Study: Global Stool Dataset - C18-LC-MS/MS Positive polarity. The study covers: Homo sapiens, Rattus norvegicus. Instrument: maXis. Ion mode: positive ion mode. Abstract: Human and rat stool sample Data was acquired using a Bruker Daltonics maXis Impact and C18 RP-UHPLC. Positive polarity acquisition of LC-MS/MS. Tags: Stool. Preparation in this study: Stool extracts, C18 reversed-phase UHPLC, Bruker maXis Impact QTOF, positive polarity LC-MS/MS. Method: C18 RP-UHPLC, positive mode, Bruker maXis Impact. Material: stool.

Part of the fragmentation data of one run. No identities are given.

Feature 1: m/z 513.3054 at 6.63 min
389.236=162
387.258=158
355.158=171
343.168=173
339.153=167
327.180=161
313.169=158
304.172=161
301.154=233
290.156=327
289.155=749
271.143=194
253.188=176
248.124=217
200.109=161
185.132=178
180.101=752
166.086=376
163.083=167
162.113=999
161.097=161
157.097=165
147.115=318
146.057=162
137.059=158
135.114=156
126.090=241
107.084=169

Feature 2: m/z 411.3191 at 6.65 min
411.320=999
409.305=152
393.073=64
367.295=75
348.201=51
345.168=55
301.153=50
295.236=46
295.137=61
289.159=49
264.171=55
208.098=50
204.032=57
199.083=47
184.116=58
180.101=114
168.099=69
166.053=49
162.123=49
161.131=94
153.094=47
151.074=58
148.038=55
136.041=69
131.086=61
121.099=59
118.085=64
110.070=49

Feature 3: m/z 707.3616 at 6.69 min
707.366=432
705.346=432
594.326=215
593.328=412
582.273=196
581.272=544
580.267=999
456.188=487
455.176=391
431.152=179
417.159=260
416.164=288
344.170=313
325.145=202
303.172=338
301.154=215
295.131=451
293.185=214
292.117=378
290.106=280
206.081=409
202.089=181
180.102=809
168.102=235
166.086=342
133.089=291
129.107=198
124.079=167

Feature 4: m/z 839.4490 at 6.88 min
593.334=27
591.319=21
443.211=29
442.207=43
421.228=23
420.225=41
344.168=21
343.161=36
304.173=69
303.170=266
297.150=22
296.148=170
295.143=999
293.176=26
292.172=56
291.169=464
273.162=22
181.104=21
180.102=128
168.099=25
166.086=254
130.064=177

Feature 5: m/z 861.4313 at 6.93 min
595.349=57
445.305=28
445.226=20
444.214=41
443.212=288
442.210=999
325.154=35
317.124=58
313.152=34
303.170=90
297.152=24
296.147=48
295.144=233
291.171=69
202.087=32
180.102=87
167.090=22
166.085=58
130.066=25

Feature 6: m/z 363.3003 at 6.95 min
363.297=387
348.275=194
347.276=392
346.276=600
292.223=635
275.197=426
247.208=203
191.101=218
187.115=189
177.090=260
175.111=273
164.075=181
163.112=392
163.075=417
161.119=189
159.117=174
158.100=171
151.074=999
149.093=396
147.079=181
145.097=193
136.072=256
135.082=389
131.085=215
123.078=179
119.087=184
107.085=225
105.071=307

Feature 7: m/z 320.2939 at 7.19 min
320.294=999
318.206=112
300.149=104
283.242=151
258.286=106
215.175=77
209.116=83
195.071=78
187.149=98
185.128=104
176.156=117
175.151=129
168.106=78
161.134=128
149.092=86
147.114=178
146.103=87
146.062=102
145.102=143
145.064=93
139.112=122
133.125=93
133.101=130
131.048=102
122.061=86
121.100=80
107.085=229
106.075=79

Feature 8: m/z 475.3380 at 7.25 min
475.340=999
473.309=157
472.302=147
425.228=65
274.217=122
273.220=240
271.162=72
255.212=98
201.160=63
196.061=66
191.178=68
191.143=71
181.102=68
180.101=127
175.149=79
172.124=68
168.102=64
166.089=100
165.089=102
161.133=147
147.118=127
145.101=104
143.084=72
139.111=68
133.100=77
121.063=80
120.081=68
119.085=63

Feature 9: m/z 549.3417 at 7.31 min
549.347=28
528.099=29
511.100=24
510.092=39
492.078=26
424.258=28
305.185=27
303.165=32
299.179=33
258.165=45
257.165=379
181.105=100
180.102=999
166.084=20
135.100=28
134.095=174
126.092=27

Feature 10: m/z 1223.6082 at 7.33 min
1223.606=256
634.294=52
633.292=164
632.283=417
631.279=999
510.221=27
509.217=35
508.211=106
506.199=34
452.185=23
365.144=27
347.128=54
329.117=31
155.071=31

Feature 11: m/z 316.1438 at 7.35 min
314.341=584
251.039=57
242.072=210
240.052=273
225.061=99
224.057=176
222.043=366
206.050=258
205.030=72
204.034=203
196.065=66
193.113=62
186.220=78
186.183=63
181.104=207
180.101=999
178.055=92
174.183=75
162.097=66
160.040=130
149.061=64
144.082=87
138.092=82
135.079=77
134.099=82
133.104=89
124.076=94
120.078=71

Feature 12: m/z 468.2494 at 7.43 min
345.181=164
344.171=295
343.164=160
329.113=162
304.175=191
299.194=154
293.187=199
272.148=152
261.185=201
257.141=166
237.157=210
219.150=199
217.113=156
187.156=183
186.141=150
185.114=181
180.102=999
180.065=191
177.109=189
177.091=401
166.085=285
164.073=241
154.050=268
153.047=187
135.084=183
121.106=206
113.100=175
104.061=175

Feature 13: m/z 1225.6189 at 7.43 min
1225.620=281
1223.605=119
636.317=25
635.304=77
634.298=237
633.296=650
632.282=428
631.281=999
510.223=52
509.211=62
508.211=203
506.194=39
454.200=41
452.185=30
367.151=22
365.137=88
349.143=26
347.127=81
329.118=32
303.171=40
155.070=42

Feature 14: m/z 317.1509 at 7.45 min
315.339=72
242.067=140
241.059=45
240.053=121
225.058=54
224.057=221
222.043=222
206.047=359
205.035=50
204.033=204
196.064=82
185.094=41
181.103=105
180.101=999
178.053=63
176.036=49
163.148=66
162.090=74
145.106=43
139.096=48
138.092=119
136.112=43
129.076=57
124.075=43
122.091=42
121.089=75
120.080=124
110.095=67

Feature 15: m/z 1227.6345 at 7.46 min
1227.635=278
1225.618=124
1224.603=26
637.297=31
636.313=110
635.308=418
634.297=308
633.295=999
632.283=242
631.281=703
511.232=79
510.225=231
509.214=72
508.209=330
456.215=35
455.203=28
454.203=142
385.140=29
367.152=69
366.138=23
365.136=46
349.143=59
347.128=83
329.118=40
305.183=24
303.168=32
180.102=31
155.069=61

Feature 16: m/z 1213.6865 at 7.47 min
621.350=63
620.349=296
619.346=947
618.333=391
617.331=999
616.317=160
615.315=328
328.172=36
327.168=220
326.154=57
325.152=205
316.170=73
315.168=467
314.155=67
313.152=284
202.083=103

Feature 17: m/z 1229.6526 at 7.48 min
1229.652=407
1227.637=220
1226.631=37
1225.617=40
651.297=35
637.306=49
636.314=230
635.310=600
634.298=373
633.295=999
632.282=161
631.280=403
511.225=96
510.227=329
509.214=61
508.212=159
457.219=32
456.217=68
454.201=72
367.155=48
366.144=33
365.136=66
349.143=86
347.127=85
331.133=31
329.119=43
303.169=38
180.100=33

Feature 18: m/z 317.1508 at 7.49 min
258.067=86
255.213=62
242.070=154
240.100=86
240.053=270
224.058=225
222.043=219
206.049=366
204.035=159
200.058=54
196.063=133
181.106=75
180.101=999
178.051=142
167.086=56
162.090=72
147.118=67
142.077=56
137.059=79
135.115=85
134.092=63
130.063=59
126.095=62
124.073=90
120.079=105
107.083=56
106.064=65
96.081=55

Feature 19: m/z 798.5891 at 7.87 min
605.895=53
605.398=59
431.277=38
413.267=475
411.265=20
410.757=30
410.257=51
409.251=47
408.311=53
401.751=26
401.250=30
393.292=61
392.288=272
391.285=999
374.277=220
373.274=766
356.267=96
355.263=395
338.259=27
337.252=81
310.259=45
309.258=206
180.102=33

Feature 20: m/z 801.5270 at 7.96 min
429.261=20
414.269=122
413.266=479
412.254=298
411.251=999

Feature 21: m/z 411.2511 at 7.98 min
411.250=999
409.260=25
395.296=65
393.286=21
356.274=22
355.268=21
353.241=21
341.247=22
338.258=30
311.261=25
310.256=22
286.050=19
263.162=21
231.136=19
225.165=43
215.178=27
215.139=24
211.147=24
197.131=43
187.149=24
185.135=27
171.115=25
147.080=25
146.101=24
145.100=34
133.101=26
131.085=22
129.102=21

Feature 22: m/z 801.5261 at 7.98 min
431.276=24
415.274=21
414.270=118
413.266=507
412.255=348
411.251=999
391.289=23

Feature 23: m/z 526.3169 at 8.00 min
510.326=469
492.310=530
355.262=999
339.266=661
337.255=530
327.270=837
321.261=356
319.243=410
310.258=350
309.256=797
236.093=552
215.179=916
213.165=519
201.164=457
199.151=503
175.146=350
173.130=465
163.111=490
161.133=548
159.117=579
154.048=342
149.133=526
147.115=674
145.101=427
135.118=508
135.079=342
133.101=394
121.102=356

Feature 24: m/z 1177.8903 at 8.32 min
787.601=39
786.600=176
785.598=270
768.587=29
767.584=50
393.300=44
376.294=115
375.291=473
359.286=66
358.284=687
357.900=37
357.283=999
340.272=35
339.269=152
243.211=23
195.138=20

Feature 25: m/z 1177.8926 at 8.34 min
787.601=54
786.599=235
785.598=300
768.587=36
767.583=81
393.301=65
376.294=175
375.292=665
359.286=105
358.285=831
357.901=50
357.284=999
340.272=61
339.269=219
321.258=32
243.211=29
229.195=21
215.180=29
195.138=31

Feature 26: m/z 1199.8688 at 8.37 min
808.579=81
807.577=117
434.298=29
433.293=109
417.289=36
416.287=260
415.284=999
413.267=31

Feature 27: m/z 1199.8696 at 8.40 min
808.579=76
807.575=145
434.296=29
433.293=123
417.289=47
416.286=277
415.283=999
414.272=37
413.268=153

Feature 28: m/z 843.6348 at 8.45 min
454.388=33
450.279=26
432.274=49
417.331=32
416.325=195
415.321=642
414.264=35
413.305=20
401.342=22
399.318=40
398.315=348
397.310=999
395.293=30
383.331=121
380.305=21
379.299=49
365.321=89
358.282=40
357.279=167
339.269=42
289.219=20
287.198=22
279.230=45
261.220=24
243.207=22
213.160=20
154.048=29
121.100=28

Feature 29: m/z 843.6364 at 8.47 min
449.286=32
432.274=29
417.328=44
416.325=173
415.321=599
414.312=37
413.304=45
399.319=49
398.313=320
397.311=999
395.296=46
393.258=28
383.331=104
379.298=29
365.318=59
358.283=68
357.280=200
355.262=27
303.176=31
289.221=27
287.200=33
279.229=42
255.209=25
243.206=27
241.196=36
227.175=29
195.137=26
136.041=29

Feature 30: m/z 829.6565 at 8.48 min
440.278=167
437.306=199
437.199=81
436.307=190
422.270=66
417.337=74
402.345=178
401.342=418
399.322=90
393.261=102
384.335=291
383.331=999
382.318=71
381.318=65
367.332=100
366.325=346
365.321=678
358.282=165
357.279=542
339.267=79
299.258=309
283.243=97
255.210=69
215.182=71
189.166=64
180.101=67
175.148=70
154.050=174

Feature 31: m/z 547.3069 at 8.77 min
545.341=290
532.304=782
530.256=168
528.107=134
522.293=291
510.323=134
494.321=156
493.316=640
492.312=999
340.268=125
339.269=447
321.260=332
257.190=183
243.172=131
239.180=142
236.091=169
229.196=166
229.161=144
218.080=137
217.158=175
215.182=261
213.167=126
163.148=131
161.133=227
154.048=132
149.135=162
136.042=147
135.116=233

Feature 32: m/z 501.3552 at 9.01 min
501.357=999
499.381=595
499.313=141
498.806=106
467.306=116
416.330=129
409.312=105
389.726=106
384.170=112
351.231=105
337.271=212
313.273=108
267.034=112
256.098=112
233.133=124
223.169=170
217.196=153
209.128=109
190.101=112
189.163=144
176.159=106
169.113=119
155.012=108
147.120=118
144.066=106
135.116=175
134.024=108
121.103=103

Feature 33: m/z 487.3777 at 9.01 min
487.379=999
485.324=115
484.346=60
462.204=60
449.325=60
385.152=58
328.312=64
295.121=83
280.224=61
254.012=65
211.142=67
205.116=61
203.084=58
202.170=60
198.132=59
193.098=59
192.074=58
190.977=62
189.141=65
180.105=61
169.109=59
168.099=90
165.092=62
155.059=62
137.097=62
109.103=65
109.068=63
95.083=99

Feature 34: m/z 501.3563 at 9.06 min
501.357=999
499.375=389
498.323=80
468.297=114
444.523=85
439.466=80
435.998=79
427.001=79
368.756=79
349.215=86
341.282=82
331.222=91
316.114=79
313.290=80
288.065=90
253.155=87
227.133=88
203.069=125
199.113=92
192.049=106
191.134=79
189.164=92
172.115=80
172.089=84
137.041=92
135.080=85
119.084=84
95.089=82

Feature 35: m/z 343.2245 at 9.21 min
343.223=999
313.210=120
283.169=109
276.142=127
236.039=116
229.218=107
217.192=111
215.140=130
211.110=111
211.063=128
192.084=144
191.072=109
169.074=130
164.987=113
161.057=114
155.140=114
154.937=113
151.082=120
149.999=121
149.063=158
148.082=106
144.089=123
122.096=113
121.106=155
105.069=125
100.984=120
95.960=116
95.086=121

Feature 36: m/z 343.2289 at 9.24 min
343.228=999
338.035=93
318.166=108
305.332=117
295.161=97
278.032=88
255.084=91
238.130=86
213.099=95
202.093=88
180.998=106
179.131=128
178.092=97
163.143=158
161.058=174
157.104=89
155.068=110
152.006=85
147.120=89
143.017=91
131.054=122
130.069=95
113.079=128
107.090=99
105.073=102
103.055=102
97.104=86
95.051=102

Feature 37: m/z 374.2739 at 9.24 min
374.273=850
369.244=139
355.270=147
333.165=136
301.188=307
284.211=106
203.109=207
187.152=143
186.166=136
171.015=123
163.077=458
161.059=168
159.121=126
155.074=123
149.062=220
147.081=106
145.070=116
141.119=181
137.063=182
133.103=186
131.047=119
124.048=168
123.045=999
120.055=106
109.123=103
107.051=147
95.049=101
91.059=124

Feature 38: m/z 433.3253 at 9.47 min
413.299=101
337.251=105
289.214=117
283.235=126
273.216=190
272.206=250
271.202=999
255.206=181
254.193=256
253.192=346
241.155=105
213.162=118
211.146=245
197.127=122
173.129=189
171.112=104
165.124=114
161.131=152
159.112=275
158.104=104
157.099=217
149.092=109
147.114=177
145.099=109
135.114=98
133.100=128
131.084=91
109.099=131

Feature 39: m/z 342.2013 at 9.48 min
342.201=258
340.343=75
285.122=74
259.133=78
239.112=75
220.161=75
192.170=74
176.106=91
173.086=75
171.078=73
170.805=75
165.125=78
163.070=74
159.039=92
157.092=111
152.876=74
151.067=101
149.130=73
141.056=81
140.015=90
138.087=122
136.056=74
135.114=126
135.077=85
135.042=999
131.045=188
115.054=78
103.055=172

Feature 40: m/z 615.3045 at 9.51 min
615.301=208
579.361=55
374.207=55
351.172=58
347.246=77
328.167=158
327.161=503
323.131=144
321.238=72
317.201=140
316.165=293
315.162=999
311.131=172
305.115=56
279.143=60
252.076=57
239.173=54
218.095=56
203.083=173
202.080=682
198.784=73
189.164=79
169.998=62
148.073=238
140.068=68
133.084=56
124.081=61
116.068=56

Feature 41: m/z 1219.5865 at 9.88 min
1219.584=569
931.433=84
667.202=26
649.280=166
648.282=445
647.279=999
633.267=33
631.277=53
630.275=211
629.576=27
629.269=483
614.302=49
613.313=37
507.203=27
506.190=45
450.174=33
345.116=30
341.128=32
327.110=27
325.148=43
301.157=39
250.134=32
235.126=47
213.114=46
205.109=28
200.099=36
199.106=53
155.068=93

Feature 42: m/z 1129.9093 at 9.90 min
361.303=29
360.301=253
359.299=999
342.290=32
341.287=132
323.276=44
263.202=25
249.187=24
245.228=24
237.186=21
223.171=24
209.155=27
195.139=31
191.180=21
177.165=28
169.124=24
163.149=27
149.133=32

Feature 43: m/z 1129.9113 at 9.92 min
361.303=34
360.301=275
359.299=999
342.290=42
341.287=155
323.276=52
263.203=27
249.186=35
245.228=27
237.186=22
223.171=28
209.155=30
195.139=37
191.180=23
177.165=31
169.123=27
163.149=31
149.133=35

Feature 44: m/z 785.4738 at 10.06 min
785.470=999
547.786=48
542.819=55
524.505=103
495.329=46
494.360=56
456.256=44
416.252=52
407.743=49
407.246=48
357.270=44
352.079=46
351.251=50
351.164=61
344.157=54
337.259=57
324.282=78
311.134=47
306.182=46
248.211=52
237.240=45
220.104=49
193.018=43
191.098=48
155.070=65
139.044=42
135.118=56
129.109=44

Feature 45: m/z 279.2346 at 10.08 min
234.131=33
219.179=26
174.140=23
161.134=34
151.110=30
151.028=26
150.028=102
149.143=21
149.025=999
147.118=28
131.086=39
121.102=37
121.029=122
113.963=27
109.100=23
105.070=34
95.087=41
93.033=31
76.871=22

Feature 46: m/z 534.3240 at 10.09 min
534.325=999
532.375=31
532.277=77
531.367=22
524.644=21
517.318=32
516.311=64
513.820=21
506.303=23
496.331=27
495.327=38
434.294=26
416.824=23
397.442=21
397.188=21
342.298=23
323.276=27
278.233=24
238.072=31
236.092=23
235.996=21
205.159=21
160.039=42
148.076=21
135.113=21
134.052=21
109.100=37
95.084=29

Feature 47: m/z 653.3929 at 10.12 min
653.394=999
651.487=20
596.389=24
595.390=63
586.274=23
584.002=18
551.250=35
550.252=16
534.223=18
464.307=15
459.454=16
359.227=17
355.183=16
355.159=16
351.164=35
339.086=61
323.266=19
299.094=29
267.087=15
266.208=18
254.025=31
233.047=26
231.029=18
200.068=23
189.204=17
187.148=15
180.111=17
126.024=17

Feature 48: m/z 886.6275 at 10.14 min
513.344=61
512.341=218
496.336=68
495.334=322
494.331=999
342.288=52
341.287=176
324.279=22
323.277=67
304.155=22
236.094=23

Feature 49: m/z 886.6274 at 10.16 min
513.343=81
512.341=287
496.337=55
495.334=296
494.331=999
342.291=51
341.286=255
323.276=101
236.094=20
154.050=26

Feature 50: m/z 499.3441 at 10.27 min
499.345=999
497.364=110
497.236=39
483.350=54
482.396=38
482.328=88
481.331=428
470.387=36
370.316=35
339.220=62
337.248=36
337.189=72
335.257=122
326.167=35
316.105=39
312.208=35
218.167=51
212.237=38
208.064=37
181.160=37
175.146=37
173.021=36
167.096=37
155.012=99
136.039=38
121.065=49
119.087=42
98.987=137

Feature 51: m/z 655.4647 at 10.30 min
655.462=87
653.391=44
373.206=57
357.201=40
356.200=195
355.196=999
354.199=35
353.196=92
339.184=56
338.188=147
337.185=779
336.185=43
335.174=81
299.115=45
271.086=24
